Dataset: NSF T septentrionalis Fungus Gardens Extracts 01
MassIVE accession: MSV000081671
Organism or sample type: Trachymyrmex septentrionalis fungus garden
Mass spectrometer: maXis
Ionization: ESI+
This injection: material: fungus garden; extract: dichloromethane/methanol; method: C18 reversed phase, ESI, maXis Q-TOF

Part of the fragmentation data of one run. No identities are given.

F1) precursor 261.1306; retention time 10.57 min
173.073	13
204.103	8
223.781	5
235.087	7
261.128	100

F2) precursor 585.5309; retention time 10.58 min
189.161	4
242.194	3
322.307	15
336.327	13
339.335	23
353.351	20
356.806	3
544.301	3
563.386	4
582.510	5
582.608	3
583.397	3
583.513	6
585.532	100

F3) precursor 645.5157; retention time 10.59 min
333.289	69
334.294	24
351.304	92
352.299	57
353.290	54
369.316	18
373.290	44
374.277	23
531.440	24
533.457	19
642.549	21
642.605	52
643.576	31
645.522	100

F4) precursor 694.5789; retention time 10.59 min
263.232	15
351.297	29
352.286	14
377.322	49
378.308	45
379.304	16
395.324	47
396.323	24
535.474	16
576.469	13
690.554	26
691.549	100
692.467	20
692.565	28

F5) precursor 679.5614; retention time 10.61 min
280.264	15
331.268	31
339.298	19
349.284	100
350.265	35
367.298	71
368.282	35
381.313	18
385.306	62
535.471	74
536.478	47
552.335	16
664.631	15
677.416	25

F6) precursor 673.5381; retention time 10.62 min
373.282	49
374.286	12
535.473	4
671.532	100
673.539	12

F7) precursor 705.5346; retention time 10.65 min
337.233	15
355.071	16
359.024	19
375.293	17
411.321	30
561.489	67
562.492	79
563.492	14
583.295	19
591.460	47
702.524	18
702.582	16
703.578	14
705.535	100

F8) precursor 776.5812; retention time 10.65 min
197.085	100
209.074	14
235.097	13
275.130	13
285.004	17
290.185	18
321.149	18
331.125	14
355.072	33
358.165	21
369.311	18
747.481	16
774.562	39
774.683	16

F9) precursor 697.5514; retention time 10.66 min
351.303	10
352.283	7
369.312	10
378.324	7
396.327	3
399.295	35
400.303	14
535.463	6
536.469	3
557.454	6
567.333	3
694.578	6
695.465	4
697.548	100

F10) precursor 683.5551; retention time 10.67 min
331.272	14
339.298	22
349.284	72
350.278	27
351.303	8
352.295	8
367.293	46
368.279	40
369.279	10
369.310	13
385.304	100
386.304	28
403.317	26
683.556	89

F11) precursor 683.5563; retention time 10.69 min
235.206	13
331.283	8
339.300	19
349.284	65
350.271	22
351.298	12
367.296	44
368.282	33
369.279	18
385.306	100
386.307	21
403.315	32
648.526	9
683.558	84

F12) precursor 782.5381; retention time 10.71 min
197.079	13
368.350	14
426.237	13
459.418	14
641.521	39
712.521	17
721.458	19
739.496	31
741.502	14
779.524	49
780.405	14
780.520	37
780.689	13
782.539	100

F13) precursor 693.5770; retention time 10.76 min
233.179	10
245.233	11
331.304	15
333.290	10
335.311	13
359.301	16
360.319	13
377.313	100
378.303	77
379.304	23
395.324	39
413.337	12
690.538	28
693.577	31

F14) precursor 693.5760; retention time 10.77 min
352.292	8
359.304	10
360.306	18
377.315	100
378.304	58
379.302	17
391.285	11
395.325	59
396.329	13
397.340	8
576.473	18
689.535	14
690.545	13
693.570	22

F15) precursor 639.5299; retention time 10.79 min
209.191	18
237.216	20
305.258	16
306.260	12
323.271	89
324.253	58
333.290	26
341.278	69
342.280	14
351.299	62
352.288	100
369.313	52
387.317	18
639.528	23

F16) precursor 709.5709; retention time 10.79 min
355.286	22
375.301	29
376.309	29
394.306	20
411.314	35
412.321	27
413.278	86
430.336	22
536.497	19
581.286	32
594.395	25
706.535	60
707.531	100
709.575	31

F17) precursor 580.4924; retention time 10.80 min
219.100	32
229.156	100
230.157	25
249.178	32
275.169	25
293.175	29
339.349	35
341.351	38
517.461	53
518.464	45
519.467	25
577.551	24
578.515	24
578.556	37

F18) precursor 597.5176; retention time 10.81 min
217.198	65
224.243	63
284.298	79
287.303	49
295.239	55
297.228	75
324.252	60
330.277	52
340.360	64
341.215	52
376.321	81
595.556	55
595.602	66
597.512	100

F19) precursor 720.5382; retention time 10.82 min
367.362	21
391.287	24
453.215	22
496.297	22
548.393	20
561.491	23
564.436	40
579.492	20
583.474	22
593.399	23
608.410	57
609.402	21
718.582	21
720.538	100

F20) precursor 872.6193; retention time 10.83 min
215.046	7
233.122	6
269.102	6
288.162	6
289.103	9
334.160	6
395.246	8
421.225	7
593.274	7
658.471	6
810.568	9
870.601	13
870.678	6
872.619	100

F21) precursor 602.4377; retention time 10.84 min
189.157	7
192.071	6
207.115	16
322.313	20
323.311	12
324.335	8
339.335	61
340.350	7
350.341	14
367.365	100
368.371	16
369.377	9
599.557	34
600.551	39

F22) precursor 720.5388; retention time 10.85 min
260.133	10
436.269	10
437.273	10
496.283	39
548.397	20
561.479	10
583.466	9
608.415	50
609.416	26
683.516	9
716.578	8
717.446	8
718.547	8
720.540	100

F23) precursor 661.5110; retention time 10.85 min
331.280	22
349.284	18
351.299	19
352.294	29
363.278	25
367.292	23
369.305	23
385.306	19
547.430	39
658.511	26
658.624	59
659.520	24
659.598	21
661.516	100

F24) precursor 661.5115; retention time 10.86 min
255.210	21
305.303	21
324.295	18
351.300	20
352.278	22
369.313	20
391.284	20
549.447	18
658.500	22
658.574	48
658.623	18
658.729	23
659.518	23
661.518	100

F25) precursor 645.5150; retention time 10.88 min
297.275	17
333.289	30
334.302	17
349.283	39
351.299	30
352.300	100
353.287	39
369.316	32
370.315	69
515.345	22
531.448	21
642.598	32
643.533	33
643.594	31

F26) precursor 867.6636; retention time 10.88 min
290.177	21
305.249	24
334.161	19
334.176	21
342.141	15
344.152	21
362.164	100
363.166	21
368.227	14
380.173	80
411.057	15
419.227	16
436.242	21
863.560	16

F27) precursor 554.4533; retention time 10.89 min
215.058	3
225.034	2
237.133	3
304.018	3
319.268	3
409.440	2
506.526	2
548.307	2
551.423	3
552.459	3
552.511	4
552.553	11
552.624	4
554.453	100

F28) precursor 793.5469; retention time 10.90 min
244.220	3
330.190	3
340.320	3
375.081	3
376.175	7
511.280	4
617.513	100
618.513	41
619.532	9
678.458	6
733.529	5
790.575	24
791.580	28
793.539	18

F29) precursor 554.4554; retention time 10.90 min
232.216	3
240.265	3
297.332	3
300.051	3
310.307	4
316.059	3
346.312	4
357.172	3
372.107	3
498.381	4
536.510	3
551.629	5
552.548	16
554.452	100

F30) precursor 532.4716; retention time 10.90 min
252.272	14
272.250	21
277.140	21
326.347	15
474.491	16
475.377	20
488.399	17
489.455	18
501.472	15
528.534	18
530.381	20
530.467	31
530.561	13
532.465	100

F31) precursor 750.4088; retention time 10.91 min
593.379	7
607.386	3
709.379	100
710.384	48
711.384	61
711.524	12
712.380	15
712.531	7
733.532	16
734.522	7
746.662	3

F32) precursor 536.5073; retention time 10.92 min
224.237	5
226.253	31
227.260	6
252.268	100
253.270	15
272.257	6
273.260	5
282.271	6
283.290	6
298.270	19
299.273	12
533.516	7
534.496	34
536.513	27

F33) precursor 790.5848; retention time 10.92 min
219.187	8
297.087	8
314.284	8
340.293	10
376.180	27
577.512	10
617.508	43
618.503	11
672.528	8
674.445	7
733.527	10
787.581	26
788.599	12
790.580	100

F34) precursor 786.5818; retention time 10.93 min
184.071	6
191.122	5
239.051	5
239.238	5
281.099	12
318.139	5
369.310	5
623.240	6
740.481	5
741.495	6
782.584	8
783.540	9
784.561	16
786.584	100

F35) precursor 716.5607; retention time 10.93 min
191.135	17
282.272	23
414.286	33
436.268	21
580.464	19
601.482	34
608.416	40
685.504	19
712.528	33
713.542	61
713.646	17
713.761	24
714.531	21
716.571	100

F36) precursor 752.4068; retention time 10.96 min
581.374	4
591.505	4
593.371	9
608.395	7
709.381	100
710.381	46
711.382	50
711.455	18
711.528	5
712.380	19
712.514	6
713.383	7
733.530	12
734.540	5

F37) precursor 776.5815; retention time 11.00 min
185.135	15
189.162	11
197.080	100
198.086	15
219.105	12
237.114	12
265.074	10
316.124	11
359.028	11
413.275	9
711.526	21
773.574	10
773.592	10
774.594	11

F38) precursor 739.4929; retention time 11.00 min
197.082	15
279.129	6
391.261	19
392.255	10
410.273	10
439.300	10
584.072	8
699.449	7
721.518	8
724.531	8
725.535	7
737.536	17
737.642	6
739.494	100

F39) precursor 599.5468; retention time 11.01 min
177.164	9
251.231	9
295.273	8
305.263	14
319.227	19
323.266	15
324.252	10
336.328	14
353.355	35
359.300	10
410.337	7
596.586	7
597.610	10
599.549	100

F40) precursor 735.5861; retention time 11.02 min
217.106	14
279.139	28
355.285	21
363.262	25
381.301	13
391.257	100
392.260	17
409.265	28
521.399	30
591.497	16
592.494	14
623.472	15
733.544	16
735.582	34

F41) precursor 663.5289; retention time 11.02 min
237.223	10
305.292	4
306.281	3
309.289	3
333.289	26
351.301	100
352.284	58
369.310	73
387.323	12
663.529	5

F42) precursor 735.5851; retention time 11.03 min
279.141	12
355.288	25
381.307	15
391.256	100
392.261	46
409.266	19
521.392	60
591.504	15
592.497	12
593.377	12
623.459	14
651.525	13
719.522	13
735.585	35

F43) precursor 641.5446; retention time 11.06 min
237.226	26
253.214	12
323.267	20
324.269	21
333.288	47
351.302	100
352.287	75
353.289	22
354.301	19
369.311	90
370.314	17
563.372	19
639.582	54
641.537	83

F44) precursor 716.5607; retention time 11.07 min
215.046	63
271.107	69
316.207	30
400.295	27
413.284	26
417.306	74
601.480	99
602.471	42
684.494	37
685.522	26
712.654	46
713.541	36
714.559	23
716.560	100

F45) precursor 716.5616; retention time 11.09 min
215.043	15
271.112	28
417.310	57
417.460	15
601.481	47
602.484	22
615.576	15
685.551	18
698.537	22
712.532	18
712.566	20
713.539	84
714.586	16
716.560	100

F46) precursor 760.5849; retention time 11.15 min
197.082	84
225.043	29
239.092	36
281.049	34
299.061	100
300.061	45
301.059	33
355.072	84
356.075	22
359.027	68
360.029	20
381.299	36
415.045	41
416.036	23

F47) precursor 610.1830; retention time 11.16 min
221.082	19
239.095	41
266.999	15
281.050	13
285.009	36
287.005	10
299.060	49
300.060	14
301.060	9
355.069	100
356.069	26
357.067	22
400.987	13
418.992	19

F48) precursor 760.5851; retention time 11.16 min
197.082	61
225.042	21
239.096	30
281.055	26
299.062	100
300.061	35
341.016	36
355.073	44
359.030	51
360.028	21
381.299	17
415.037	33
416.037	24
429.088	23

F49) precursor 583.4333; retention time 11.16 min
187.075	14
312.326	15
387.241	20
401.279	32
402.276	18
483.323	14
527.386	21
541.435	100
542.426	31
580.584	15
581.299	14
581.481	18
581.566	15
583.439	37

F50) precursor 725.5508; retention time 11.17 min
197.082	88
198.084	26
208.104	21
215.174	28
217.197	23
229.196	25
236.114	22
237.114	28
561.486	55
562.502	24
583.468	100
584.462	23
667.495	21
683.437	21

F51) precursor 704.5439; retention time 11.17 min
190.124	39
245.113	37
286.144	65
304.156	90
305.153	22
322.164	100
350.159	73
434.291	33
454.223	33
462.285	56
561.485	38
592.413	23
684.424	71
704.534	27

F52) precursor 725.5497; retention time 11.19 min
197.080	100
219.102	11
232.103	11
257.226	16
353.211	12
411.255	11
467.308	11
561.488	23
562.496	12
583.468	43
584.353	11
615.449	12
667.525	13
723.554	12

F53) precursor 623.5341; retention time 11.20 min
233.175	22
281.256	27
305.256	43
323.271	100
324.252	39
325.256	29
341.281	60
351.298	44
352.297	33
397.340	40
620.618	30
621.503	26
621.610	22
623.541	37

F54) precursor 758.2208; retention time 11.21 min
197.082	46
225.044	15
239.095	32
281.051	49
299.063	100
300.062	27
301.059	18
341.015	39
355.066	14
356.065	15
359.025	37
360.027	17
361.021	12
415.035	43

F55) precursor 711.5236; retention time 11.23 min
201.060	5
297.298	3
413.275	34
414.270	7
417.309	4
549.486	10
571.467	16
572.475	5
655.535	54
656.541	19
657.545	6
669.455	9
708.551	4
711.526	100

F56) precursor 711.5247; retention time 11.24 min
373.280	5
413.273	33
414.280	13
549.485	18
550.498	4
551.488	6
571.471	11
572.480	10
601.478	4
655.536	54
656.540	18
657.544	5
669.447	5
711.524	100

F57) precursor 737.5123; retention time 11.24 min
259.235	7
355.277	9
439.287	11
575.500	18
576.505	9
597.485	19
598.482	12
655.536	8
693.520	20
695.462	15
696.457	11
734.471	19
735.476	21
737.514	100

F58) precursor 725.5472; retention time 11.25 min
197.079	23
198.084	8
445.203	9
561.490	26
562.485	6
583.467	21
584.471	10
603.545	8
655.534	100
656.539	59
657.540	11
681.449	11
723.532	7
723.597	10

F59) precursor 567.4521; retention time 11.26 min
175.017	56
204.175	14
226.042	12
231.077	100
249.085	10
274.084	9
281.298	10
299.307	9
310.308	11
312.234	10
391.282	10
494.490	10
564.542	15
565.510	13

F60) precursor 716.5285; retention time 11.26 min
417.312	27
418.319	15
550.499	23
572.470	21
575.502	66
576.512	14
601.482	45
602.479	16
655.534	100
656.535	67
657.542	29
697.443	15
713.534	28
714.550	14

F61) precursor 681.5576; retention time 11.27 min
349.283	2
351.305	3
352.285	3
369.310	3
385.300	2
399.297	15
400.305	3
403.320	2
439.193	1
495.263	1
605.361	2
607.379	2
679.639	2
681.554	100

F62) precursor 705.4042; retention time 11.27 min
189.166	5
322.168	4
355.069	10
431.424	4
434.302	6
561.491	10
562.485	12
607.373	6
623.417	4
685.430	8
702.697	5
703.509	5
703.550	12
705.406	100

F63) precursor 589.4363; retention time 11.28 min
231.075	20
233.220	18
281.102	17
325.327	17
337.321	20
341.353	18
353.352	33
354.356	38
449.282	47
547.538	17
573.498	24
586.530	39
587.551	91
589.438	100

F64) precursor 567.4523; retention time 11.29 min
175.016	70
175.134	14
231.077	100
232.075	10
282.285	28
451.533	12
525.453	16
551.469	18
552.514	13
564.502	26
564.552	33
565.285	21
565.480	13
565.545	13

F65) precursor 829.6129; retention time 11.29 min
239.112	5
307.268	15
325.303	6
389.229	5
394.069	5
476.228	5
534.270	5
667.561	10
711.532	8
760.495	5
761.480	9
763.546	5
827.595	9
829.615	100

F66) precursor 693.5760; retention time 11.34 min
359.304	22
377.318	66
378.303	51
379.309	18
391.296	16
395.326	76
396.330	28
549.485	60
550.487	32
576.467	16
689.542	20
690.547	100
691.546	36
693.581	34

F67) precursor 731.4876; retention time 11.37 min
193.053	15
355.285	15
413.229	18
495.254	31
551.329	46
552.320	17
591.496	26
607.385	48
608.394	43
686.435	73
687.440	100
688.430	28
728.486	19
729.651	16

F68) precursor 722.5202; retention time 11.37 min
495.265	46
496.264	12
551.325	68
552.331	22
583.469	7
607.386	55
608.396	10
663.454	16
664.454	9
681.440	7
685.431	100
686.435	11
719.417	19
720.417	9

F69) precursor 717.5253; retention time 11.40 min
237.224	8
247.242	6
417.308	13
551.500	10
572.471	7
573.479	6
575.503	100
576.508	63
577.507	13
601.480	9
602.488	10
697.449	10
698.440	6
715.559	44

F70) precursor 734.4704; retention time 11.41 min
367.369	7
413.208	14
459.249	5
478.224	8
479.238	6
495.289	6
551.329	6
575.504	29
591.499	13
597.484	50
607.395	11
691.428	6
695.468	14
734.471	100

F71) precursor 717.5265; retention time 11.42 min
237.221	9
266.256	10
280.257	8
417.300	13
551.500	7
573.475	8
575.504	100
576.508	39
577.509	10
593.368	9
601.484	12
602.479	8
697.441	10
715.557	57

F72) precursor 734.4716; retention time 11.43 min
257.092	5
265.265	5
301.211	9
307.265	6
381.295	7
413.208	11
415.230	6
431.225	6
478.232	6
575.502	36
591.484	8
597.480	45
695.463	16
734.468	100

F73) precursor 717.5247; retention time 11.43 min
237.223	7
311.260	6
339.291	8
367.369	5
417.307	9
550.483	6
551.504	6
573.478	7
575.503	100
576.507	34
577.511	8
601.479	6
698.443	6
715.562	42

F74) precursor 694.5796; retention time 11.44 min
263.238	16
359.305	19
360.307	12
377.316	100
378.299	42
379.305	24
395.326	91
396.322	19
413.332	16
550.489	49
551.492	17
576.476	12
691.543	30
694.579	25

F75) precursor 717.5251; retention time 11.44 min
195.002	5
219.208	5
265.255	7
311.254	4
339.289	5
417.301	7
550.493	4
573.483	6
575.503	100
576.510	29
577.502	7
601.471	8
602.476	4
715.559	31

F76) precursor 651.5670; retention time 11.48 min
237.225	19
305.302	13
309.290	17
333.289	23
334.289	17
351.301	99
352.291	67
367.298	29
369.311	100
370.313	29
387.322	16
397.342	40
649.653	14
651.570	35

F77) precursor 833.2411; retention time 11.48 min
221.085	24
225.041	21
239.093	34
281.054	37
286.009	20
299.061	74
300.063	26
355.068	100
356.072	29
400.990	15
415.035	62
667.557	19
689.553	16
829.622	23

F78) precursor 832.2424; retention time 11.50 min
225.046	17
239.096	52
281.049	21
299.063	80
341.008	21
344.990	18
355.070	100
356.076	20
357.067	17
359.028	39
415.033	17
416.041	19
429.090	15
830.620	19

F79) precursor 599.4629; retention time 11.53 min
190.125	4
231.078	10
323.267	3
410.017	3
415.254	3
415.278	3
519.457	4
527.359	4
540.478	4
556.457	3
595.517	4
597.453	4
597.600	7
599.464	100

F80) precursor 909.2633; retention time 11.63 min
221.084	29
239.094	44
240.096	16
281.052	18
299.063	51
341.020	25
355.073	77
356.069	27
359.026	26
360.028	26
415.038	27
429.091	100
430.090	38
431.090	16

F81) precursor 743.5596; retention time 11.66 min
189.165	53
227.064	27
442.241	24
576.509	85
577.521	62
598.482	41
599.492	100
600.494	36
605.508	37
696.466	38
697.465	27
699.473	32
740.507	31
741.512	61

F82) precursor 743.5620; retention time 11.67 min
195.002	100
221.078	32
415.199	28
577.511	64
578.519	58
598.482	55
599.496	85
605.518	34
696.463	35
697.472	58
699.459	55
700.453	28
711.521	48
741.554	35

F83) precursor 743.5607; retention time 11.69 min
221.085	43
223.100	35
235.094	47
247.095	32
273.150	29
313.288	36
315.162	35
577.510	35
598.501	34
599.494	100
605.506	46
697.466	41
711.520	34
741.515	42

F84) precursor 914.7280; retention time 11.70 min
271.249	9
305.244	10
307.262	89
308.266	19
309.280	100
310.282	21
350.999	9
420.044	10
432.084	13
434.079	9
610.229	8
632.258	14
633.264	10
634.320	8

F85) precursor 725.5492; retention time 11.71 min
175.151	19
197.081	100
235.098	42
340.198	19
347.221	26
389.251	18
542.480	24
561.493	25
562.488	36
583.468	24
584.488	23
597.426	18
693.525	27
725.550	85

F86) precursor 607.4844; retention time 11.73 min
187.011	18
215.048	67
216.056	10
271.108	100
285.141	10
289.112	13
342.356	10
367.378	12
408.400	14
530.527	15
547.557	19
604.524	20
604.588	48
605.559	23

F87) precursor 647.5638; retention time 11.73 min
237.221	22
309.291	18
331.277	24
333.292	43
334.318	19
349.281	16
350.266	24
351.296	100
352.292	16
369.308	56
377.311	18
387.318	21
397.341	39
645.508	20

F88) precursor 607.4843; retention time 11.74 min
215.045	50
216.062	14
267.000	11
271.107	100
272.104	11
279.185	12
283.266	10
522.556	15
550.571	13
587.545	11
604.577	18
604.648	9
605.381	16
605.508	9

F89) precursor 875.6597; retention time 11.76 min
307.264	6
308.264	7
309.276	4
310.284	7
312.286	2
734.459	3
737.524	2
763.533	2
771.631	2
809.181	2
817.757	2
818.739	2
871.566	2
875.658	100

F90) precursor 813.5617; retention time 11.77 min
229.082	14
447.130	13
705.526	100
706.523	54
707.533	29
781.544	29
782.541	31
783.533	15
783.584	13
809.477	38
810.483	30
811.474	14
811.562	10
813.557	67

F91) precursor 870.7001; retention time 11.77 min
191.181	5
196.145	4
307.262	100
308.267	20
309.278	92
310.284	13
591.256	8
592.258	5
593.268	4
595.200	4
617.577	4
734.464	5
794.933	4
870.690	5
